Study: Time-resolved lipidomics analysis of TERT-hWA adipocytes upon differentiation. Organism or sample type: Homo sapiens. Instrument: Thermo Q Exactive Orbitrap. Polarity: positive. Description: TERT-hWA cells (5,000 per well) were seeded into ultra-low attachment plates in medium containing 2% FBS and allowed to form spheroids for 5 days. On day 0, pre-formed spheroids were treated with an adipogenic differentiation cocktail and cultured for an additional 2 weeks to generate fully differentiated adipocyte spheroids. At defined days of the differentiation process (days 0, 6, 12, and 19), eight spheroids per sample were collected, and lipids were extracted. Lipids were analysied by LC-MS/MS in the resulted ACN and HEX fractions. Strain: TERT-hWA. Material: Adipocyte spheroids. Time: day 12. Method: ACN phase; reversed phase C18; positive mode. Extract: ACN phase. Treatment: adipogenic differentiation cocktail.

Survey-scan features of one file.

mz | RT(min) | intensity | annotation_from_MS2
352.8977 | 0.77 | 1.5e7 |
342.8689 | 0.77 | 1.4e7 |
410.8565 | 0.77 | 1.1e7 |
420.8853 | 0.77 | 9.7e6 |
402.8247 | 0.77 | 9.5e6 |
284.9103 | 0.77 | 9.3e6 |
392.7958 | 0.77 | 9.2e6 |
400.8276 | 0.77 | 9.1e6 |
344.8659 | 0.77 | 8.9e6 |
332.8400 | 0.77 | 8.8e6 |
274.8814 | 0.77 | 8.7e6 |
334.8370 | 0.77 | 8.6e6 |
261.1310 | 0.77 | 8.3e6 |
294.9391 | 0.77 | 8.1e6 |
362.9265 | 0.77 | 7.9e6 |
412.8534 | 0.77 | 7.0e6 |
468.8153 | 0.77 | 6.2e6 |
470.8123 | 0.77 | 6.2e6 |
478.8441 | 0.77 | 5.9e6 |
276.8785 | 0.77 | 5.7e6 |
305.1572 | 0.77 | 4.9e6 |
488.8729 | 0.77 | 4.8e6 |
354.8945 | 0.77 | 4.5e6 |
480.8411 | 0.77 | 4.4e6 |
430.9142 | 0.77 | 4.3e6 |
536.8027 | 0.77 | 3.9e6 |
546.8316 | 0.77 | 3.5e6 |
286.9073 | 0.77 | 3.0e6 |
404.8216 | 0.77 | 3.0e6 |
422.8822 | 0.77 | 2.9e6 |
556.8604 | 0.77 | 2.4e6 |
349.1833 | 0.77 | 2.2e6 |
548.8285 | 0.77 | 2.0e6 |
498.9017 | 0.77 | 1.7e6 |
614.8189 | 0.77 | 1.7e6 |
490.8698 | 0.77 | 1.4e6 |
393.2096 | 0.77 | 1.2e6 |
616.8161 | 0.77 | 1.1e6 |
624.8478 | 0.77 | 1.1e6 |
437.2361 | 0.77 | 9.8e5 |
262.2015 | 0.77 | 8.9e5 |
566.8892 | 0.77 | 8.5e5 |
432.2809 | 0.77 | 8.0e5 |
481.2624 | 0.77 | 7.0e5 |
476.3071 | 0.77 | 6.1e5 |
525.2887 | 0.77 | 5.8e5 |
284.1839 | 0.77 | 5.6e5 |
368.8717 | 0.77 | 5.3e5 |
520.3332 | 0.77 | 4.7e5 |
378.9004 | 0.77 | 4.0e5 |
564.3595 | 0.77 | 2.5e5 |
608.3862 | 0.77 | 2.1e5 |
275.1102 | 0.77 | 2.0e5 |
292.2119 | 0.77 | 2.0e5 |
289.1260 | 0.81 | 1.1e6 |
300.2019 | 0.81 | 1.1e6 |
344.2282 | 0.81 | 9.8e5 |
388.2544 | 0.81 | 7.4e5 |
256.1757 | 0.81 | 5.7e5 |
259.1155 | 0.81 | 4.5e5 |
283.1753 | 0.81 | 3.8e5 |
310.9130 | 0.81 | 3.5e5 |
267.1446 | 0.81 | 2.9e5 |
457.2776 | 0.81 | 2.5e5 |
453.3440 | 0.81 | 2.0e5 |
258.1105 | 0.81 | 1.9e5 |
261.0752 | 0.85 | 3.9e6 |
273.1675 | 0.85 | 3.3e6 |
267.1570 | 0.85 | 2.6e6 |
358.1223 | 0.85 | 2.2e6 |
367.1326 | 0.85 | 1.6e6 |
257.2226 | 0.85 | 1.2e6 |
331.2094 | 0.85 | 7.9e5 |
301.1412 | 0.85 | 6.7e5 |
283.1519 | 0.85 | 5.7e5 |
257.1362 | 0.85 | 5.4e5 |
285.1675 | 0.85 | 5.2e5 |
284.2071 | 0.85 | 4.2e5 |
335.1255 | 0.85 | 4.0e5 |
265.1415 | 0.85 | 3.6e5 |
259.1519 | 0.85 | 3.5e5 |
317.1743 | 0.85 | 3.5e5 |
309.1675 | 0.85 | 3.3e5 |
283.1311 | 0.85 | 3.2e5 |
251.1258 | 0.85 | 2.9e5 |
286.1266 | 0.85 | 2.8e5 |
416.2862 | 0.85 | 2.5e5 |
351.0996 | 0.85 | 2.2e5 |
298.2229 | 0.85 | 2.2e5 |
383.2044 | 0.85 | 2.1e5 |
281.1362 | 0.85 | 1.9e5 |
299.1105 | 0.90 | 1.6e6 | C12H20O7 [M+Na]+
269.1362 | 0.90 | 1.3e6 |
268.1770 | 0.90 | 1.2e6 |
251.1856 | 0.90 | 1.0e6 | C12H27O5+
255.1570 | 0.90 | 8.4e5 |
268.2121 | 0.90 | 4.5e5 |
252.2173 | 0.90 | 3.7e5 |
315.1780 | 0.90 | 3.4e5 |
277.1285 | 0.90 | 3.2e5 |
384.2960 | 0.90 | 2.7e5 |
315.0843 | 0.90 | 2.5e5 |
293.1727 | 0.90 | 2.1e5 |
284.9615 | 0.90 | 1.9e5 |
271.1520 | 0.90 | 1.8e5 |
261.1103 | 0.95 | 2.4e6 |
265.1889 | 0.95 | 2.4e6 |
451.1651 | 0.95 | 1.4e6 |
468.1918 | 0.95 | 1.2e6 | C24H32NNaO5P+
473.1472 | 0.95 | 5.9e5 |
496.2231 | 0.95 | 2.3e5 |
299.2695 | 0.99 | 1.9e6 | C17H35N2O2+
279.0936 | 0.99 | 6.4e5 |
251.1621 | 0.99 | 3.3e5 |
299.1832 | 0.99 | 3.0e5 |
379.2458 | 0.99 | 2.6e5 |
277.1777 | 1.04 | 8.7e5 |
317.1362 | 1.04 | 4.2e5 |
300.2536 | 1.04 | 3.9e5 |
272.1858 | 1.04 | 2.9e5 | C14H26NO4+
350.9873 | 1.04 | 2.4e5 |
348.9902 | 1.04 | 2.4e5 |
300.2169 | 1.04 | 1.9e5 |
329.0052 | 1.08 | 1.8e6 |
327.0082 | 1.08 | 1.7e6 |
372.0662 | 1.08 | 1.2e6 |
374.0632 | 1.08 | 1.1e6 |
318.1913 | 1.08 | 9.8e5 | C15H28NO6+
331.0023 | 1.08 | 5.1e5 |
453.1680 | 1.08 | 4.9e5 |
375.3372 | 1.08 | 4.5e5 | C24H43N2O+
361.2350 | 1.08 | 4.2e5 |
323.1467 | 1.08 | 4.0e5 |
346.2226 | 1.08 | 2.7e5 |
460.2698 | 1.13 | 8.3e6 |
432.2386 | 1.13 | 6.0e6 |
415.2119 | 1.13 | 2.7e6 |
437.1939 | 1.13 | 6.7e5 |
337.1048 | 1.13 | 4.1e5 |
271.1884 | 1.13 | 3.9e5 |
266.2329 | 1.13 | 2.4e5 | C13H32NO4+
260.1760 | 1.17 | 3.4e5 |
321.2426 | 1.22 | 2.9e5 |
432.2515 | 1.26 | 9.6e6 |
387.1934 | 1.26 | 3.9e6 |
409.1755 | 1.26 | 2.3e6 |
404.2201 | 1.26 | 2.3e6 |
425.1495 | 1.26 | 9.0e5 |
290.2692 | 1.26 | 5.1e5 |
324.2748 | 1.26 | 4.4e5 | C16H38NO5+
307.2481 | 1.26 | 4.3e5 | C16H35O5+
343.2958 | 1.26 | 4.1e5 | C19H39N2O3+
458.2477 | 1.26 | 3.9e5 |
375.1993 | 1.26 | 3.0e5 |
272.2587 | 1.31 | 5.4e5 | C16H34NO2+
271.1695 | 1.31 | 2.0e5 |
257.0998 | 1.31 | 1.9e5 |
354.2853 | 1.35 | 7.7e6 | C17H40NO6+
382.3166 | 1.35 | 8.9e5 |
372.1363 | 1.35 | 5.8e5 |
327.0784 | 1.35 | 3.9e5 |
304.3002 | 1.40 | 8.2e5 | C21H38N [M]+
332.2798 | 1.40 | 2.9e5 |
348.2384 | 1.44 | 1.1e6 |
320.2071 | 1.44 | 1.1e6 |
360.3111 | 1.44 | 3.3e5 |
322.2380 | 1.53 | 2.0e6 |
294.2068 | 1.53 | 1.8e6 |
388.2123 | 1.53 | 9.6e5 |
343.1544 | 1.53 | 3.8e5 |
360.1809 | 1.53 | 3.2e5 |
365.1364 | 1.53 | 2.6e5 |
311.1833 | 1.58 | 2.6e5 |
267.1957 | 1.62 | 1.0e6 | C16H27O3+
313.2851 | 1.62 | 9.6e5 | C18H37N2O2+
312.2535 | 1.62 | 4.8e5 |
358.3427 | 1.62 | 2.2e5 |
358.2016 | 1.67 | 3.9e7 | C21H28NO4+
313.1436 | 1.67 | 2.5e7 |
335.1256 | 1.67 | 9.7e6 |
351.0997 | 1.67 | 4.6e6 |
330.1703 | 1.67 | 8.2e5 |
344.1860 | 1.67 | 5.3e5 | C20H26NO4+
386.2328 | 1.67 | 2.0e5 |
357.1476 | 1.71 | 2.8e5 |
416.2681 | 1.80 | 1.9e5 |
267.1723 | 1.85 | 4.9e6 | C12H28O4P+
312.2301 | 1.85 | 2.1e6 |
533.3843 | 1.85 | 2.4e5 |
504.3207 | 1.85 | 2.4e5 |
548.3470 | 1.85 | 2.3e5 |
460.2944 | 1.85 | 2.0e5 |
463.3434 | 1.85 | 1.9e5 |
279.1594 | 1.89 | 1.1e7 | C16H23O4+
324.2171 | 1.89 | 9.1e6 | C18H30NO4+
301.1414 | 1.89 | 3.8e6 |
317.1153 | 1.89 | 4.8e5 |
441.3303 | 1.89 | 2.7e5 |
399.2511 | 1.93 | 1.5e6 |
406.2805 | 1.93 | 1.2e6 |
